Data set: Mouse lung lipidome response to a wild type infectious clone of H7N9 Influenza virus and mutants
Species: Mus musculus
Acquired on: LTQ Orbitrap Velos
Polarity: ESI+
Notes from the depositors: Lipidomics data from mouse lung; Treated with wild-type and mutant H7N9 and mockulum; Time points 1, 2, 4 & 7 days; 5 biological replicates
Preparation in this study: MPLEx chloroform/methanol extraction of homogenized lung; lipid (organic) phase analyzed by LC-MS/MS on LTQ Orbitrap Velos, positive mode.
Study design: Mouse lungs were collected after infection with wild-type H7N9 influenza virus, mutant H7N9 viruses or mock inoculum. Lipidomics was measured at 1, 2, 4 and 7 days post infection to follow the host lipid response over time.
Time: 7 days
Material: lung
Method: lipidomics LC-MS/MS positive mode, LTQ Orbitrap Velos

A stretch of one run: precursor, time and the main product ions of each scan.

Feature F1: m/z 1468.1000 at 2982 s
1409.1436; 82
1408.1139; 11
919.7303; 34
918.7313; 53
917.6971; 64
916.7733; 31
915.6429; 13
820.8507; 13
819.7314; 14
750.6957; 36
749.7158; 135
748.6486; 163
747.6284; 90
746.7069; 49
736.6417; 251
735.6163; 717
734.6219; 1000
733.6237; 680
732.6201; 267

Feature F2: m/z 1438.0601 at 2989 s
1379.1107; 51
916.7396; 110
915.6559; 161
889.6899; 39
817.7839; 17
791.5968; 13
747.7307; 14
746.6483; 142
733.6202; 135
732.6127; 1000
720.6611; 110
706.6113; 851
705.6637; 94

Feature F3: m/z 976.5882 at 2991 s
958.8906; 1000
948.8226; 125
946.9559; 134
932.6722; 257
917.8514; 551
877.8588; 183
865.7185; 148
835.8293; 191
804.7439; 153
792.6425; 180
791.6187; 216
782.7920; 252
768.6000; 152
751.8062; 162
731.0625; 236
724.4563; 287
719.6780; 147
674.7229; 320
664.4293; 145
656.6002; 143
651.9998; 184
650.7637; 277
611.4523; 245
607.4170; 160
498.3744; 123
487.5327; 204
480.5195; 132
450.4405; 136

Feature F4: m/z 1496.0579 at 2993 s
1478.2496; 185
1437.2910; 421
1365.1974; 97
1240.2676; 93
1228.0742; 146
1213.0649; 89
975.9708; 87
918.9640; 104
790.8020; 127
782.8105; 316
764.7304; 566
763.6886; 205
762.7269; 1000
761.7658; 574
760.7855; 270
759.7100; 270
750.7107; 265
748.7597; 454
747.6763; 159
746.6846; 313
738.9077; 147
737.6699; 271
736.6940; 337
735.6711; 160
734.5502; 354
733.7708; 260
732.8232; 976
714.7120; 96

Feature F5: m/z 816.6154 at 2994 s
798.7335; 79
797.6838; 24
758.6500; 195
757.6040; 23
756.6244; 50
718.5946; 12
676.2175; 35
675.5858; 1000
632.5743; 19
631.6359; 454
630.6592; 56
629.6815; 33
478.4370; 10
389.3489; 15
184.9291; 11
184.0225; 120

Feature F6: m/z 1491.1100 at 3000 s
1432.2158; 101
1431.2037; 24
942.8610; 57
941.7616; 46
916.7241; 49
915.7454; 47
844.7821; 12
843.8915; 12
818.8512; 14
773.7086; 142
772.6704; 141
760.3760; 15
759.6716; 798
758.6793; 1000
747.6802; 101
746.6543; 133
734.7131; 21
733.6602; 778
732.6473; 967

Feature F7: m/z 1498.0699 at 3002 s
1455.2246; 87
1439.1046; 140
1398.0829; 52
1380.4598; 86
1339.9939; 78
1094.8959; 52
1002.1112; 93
948.8102; 50
920.5486; 108
915.8041; 128
843.7124; 49
792.7463; 91
782.7432; 165
780.7740; 141
766.6418; 1000
765.7638; 236
763.8269; 108
762.3262; 85
758.8231; 324
754.7500; 81
750.6027; 48
749.7831; 69
746.7159; 184
740.6068; 261
736.7528; 56
733.6306; 69
732.6235; 500
690.5638; 51

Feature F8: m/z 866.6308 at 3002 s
849.3628; 16
848.6436; 118
820.9567; 12
808.5961; 95
807.6818; 40
806.8339; 119
792.8151; 13
790.7870; 15
785.8837; 13
781.7272; 20
779.6130; 17
749.6096; 16
725.7030; 134
683.6631; 29
682.8815; 17
681.6526; 1000
677.5435; 12
672.0732; 14
655.6793; 35
653.6160; 14
650.5024; 18
648.5233; 13
615.5647; 12
610.3235; 21
568.2736; 13
562.2388; 14
526.3265; 18
184.0702; 37

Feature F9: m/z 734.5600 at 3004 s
497.5152; 11
186.0796; 102
185.0646; 282
184.0787; 1000

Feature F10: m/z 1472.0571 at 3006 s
1455.7817; 107
1454.3077; 106
1429.2758; 90
1413.2491; 275
1344.9153; 111
1341.8601; 142
952.8521; 214
944.0326; 58
930.7889; 88
873.7355; 103
843.7736; 99
796.8563; 63
782.6442; 141
772.6669; 65
766.6458; 212
758.7208; 1000
746.8817; 151
740.7484; 199
734.8486; 80
732.6909; 111
728.7701; 88
715.5184; 120
714.6294; 928
708.8492; 83
706.8130; 62
690.8947; 83
675.6461; 190
537.4656; 94

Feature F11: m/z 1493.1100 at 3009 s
1434.1791; 131
1433.2295; 16
944.8048; 35
943.6680; 50
942.7050; 37
941.7467; 14
918.7656; 32
917.7478; 52
916.7545; 33
915.6876; 12
845.8450; 17
844.8794; 14
775.7049; 69
774.6348; 130
773.7583; 158
772.6877; 69
761.6145; 368
760.6284; 930
759.6254; 1000
758.6095; 435
749.6288; 54
748.6406; 135
747.6558; 115
746.6572; 56
735.6023; 384
734.6088; 945
733.6134; 790
732.6191; 408

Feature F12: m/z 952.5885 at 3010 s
944.4419; 286
935.8108; 168
934.8121; 1000
904.7094; 110
893.7844; 113
892.8516; 256
890.1168; 91
838.5125; 103
834.7245; 101
826.6053; 75
824.6311; 167
821.8295; 144
782.8778; 168
758.6957; 234
755.6964; 87
749.5326; 75
693.4564; 89
692.7262; 75
670.3430; 127
648.4294; 93
610.5179; 243
599.5969; 198
598.8146; 74
568.4237; 292
466.2768; 98
404.4016; 289
347.3268; 130
341.2800; 76
